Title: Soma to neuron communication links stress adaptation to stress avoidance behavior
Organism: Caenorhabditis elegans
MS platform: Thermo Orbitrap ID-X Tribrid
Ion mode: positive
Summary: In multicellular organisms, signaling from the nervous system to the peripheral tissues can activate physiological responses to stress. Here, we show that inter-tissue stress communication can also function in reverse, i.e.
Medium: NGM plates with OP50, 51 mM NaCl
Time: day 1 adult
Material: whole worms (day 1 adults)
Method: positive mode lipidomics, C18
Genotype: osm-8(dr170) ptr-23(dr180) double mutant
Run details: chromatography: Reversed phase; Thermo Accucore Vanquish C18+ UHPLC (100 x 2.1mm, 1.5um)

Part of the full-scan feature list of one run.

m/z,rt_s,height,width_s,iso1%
1026.8466,1222,4.0e5,6,-
267.1589,1222,1.6e5,31,-
836.7699,1224,1.4e6,8,42
1469.3416,1224,6.2e5,6,-
797.6624,1224,5.0e5,9,64
934.8411,1224,3.1e5,9,70
1443.3235,1224,2.9e5,9,135
458.3111,1224,2.3e5,32,-
344.2430,1224,1.9e5,235,-
771.6459,1224,1.8e5,12,-
675.6645,1226,1.3e6,6,52
720.7209,1226,1.3e6,6,56
898.7757,1226,1.1e6,5,-
738.7331,1226,1.1e6,5,57
961.8019,1226,9.4e5,9,-
1097.9546,1226,9.1e5,8,68
1083.9396,1226,6.5e5,6,84
718.7073,1226,5.8e5,6,71
733.7220,1226,4.8e5,12,-
873.6937,1226,4.7e5,6,-
462.3060,1226,4.1e5,136,-
761.7124,1226,4.0e5,6,-
861.6938,1226,2.5e5,11,-
1071.9391,1226,2.0e5,11,-
907.8146,1226,1.7e5,9,-
444.3317,1226,1.7e5,47,-
394.3524,1226,1.5e5,43,-
748.7174,1227,1.3e6,6,56
927.8193,1227,9.9e5,17,-
990.8479,1227,8.2e5,11,68
1004.8627,1227,5.9e5,6,62
1002.8474,1227,3.1e5,8,68
564.3739,1227,1.6e5,47,-
479.3923,1229,1.4e6,76,-
746.7018,1229,5.9e5,8,66
1016.8638,1229,4.6e5,9,70
666.6394,1229,4.0e5,5,-
497.4241,1229,1.7e5,43,-
371.3154,1229,1.7e5,72,-
998.8499,1230,1.7e6,6,75
689.6802,1230,1.4e6,5,50
974.8159,1230,6.9e5,12,66
810.7453,1230,5.6e5,8,-
1085.9536,1230,5.3e5,11,101
986.8156,1230,4.0e5,11,-
887.7088,1230,3.9e5,5,-
785.6626,1230,3.7e5,6,-
430.2796,1230,1.9e5,20,-
825.7725,1230,1.8e5,6,-
508.3478,1230,1.6e5,41,-
732.7222,1232,1.0e6,5,-
682.6705,1232,8.9e5,6,-
752.7489,1232,7.8e5,8,-
665.6444,1232,2.6e5,8,-
1111.9698,1232,2.5e5,15,-
464.3215,1232,2.5e5,55,-
383.3307,1232,2.3e5,12,-
480.3166,1232,1.5e5,47,-
964.8318,1233,1.8e6,6,67
823.6785,1233,1.0e6,8,70
766.7648,1233,3.6e5,6,-
899.7097,1233,3.4e5,5,56
476.3216,1233,2.6e5,76,-
764.7842,1233,2.0e5,11,-
659.5133,1233,2.0e5,24,-
474.3423,1233,2.0e5,70,-
849.6936,1235,6.4e5,6,51
406.2797,1235,3.4e5,99,-
460.3267,1235,2.8e5,50,-
536.3427,1235,1.7e5,139,-
346.2587,1235,1.6e5,12,-
838.7853,1236,1.0e6,6,61
448.3265,1236,2.5e5,26,-
541.4503,1236,1.9e5,31,-
394.2797,1236,1.6e5,73,-
734.7014,1238,1.0e6,8,59
811.6789,1238,6.6e5,6,69
837.6930,1238,4.8e5,14,70
913.7245,1238,4.0e5,6,-
863.7086,1238,3.7e5,6,-
452.3944,1238,3.0e5,95,-
420.2953,1238,2.1e5,44,-
749.7153,1239,8.1e5,9,-
1018.8787,1239,4.6e5,9,51
875.7098,1239,2.9e5,6,73
920.8268,1239,2.4e5,17,-
1006.8786,1241,1.4e6,17,-
853.8043,1241,8.3e5,18,34
976.8311,1241,3.5e5,8,85
518.3321,1241,1.5e5,216,-
680.6548,1242,1.3e6,5,43
825.6942,1242,5.4e5,8,-
600.4680,1242,3.7e5,81,-
988.8306,1242,3.1e5,9,-
799.6765,1242,2.0e5,12,-
901.7243,1242,1.7e5,12,-
705.6753,1244,1.7e6,6,62
748.7175,1244,1.1e6,6,-
748.7528,1244,5.4e5,6,-
765.5774,1244,4.3e5,81,-
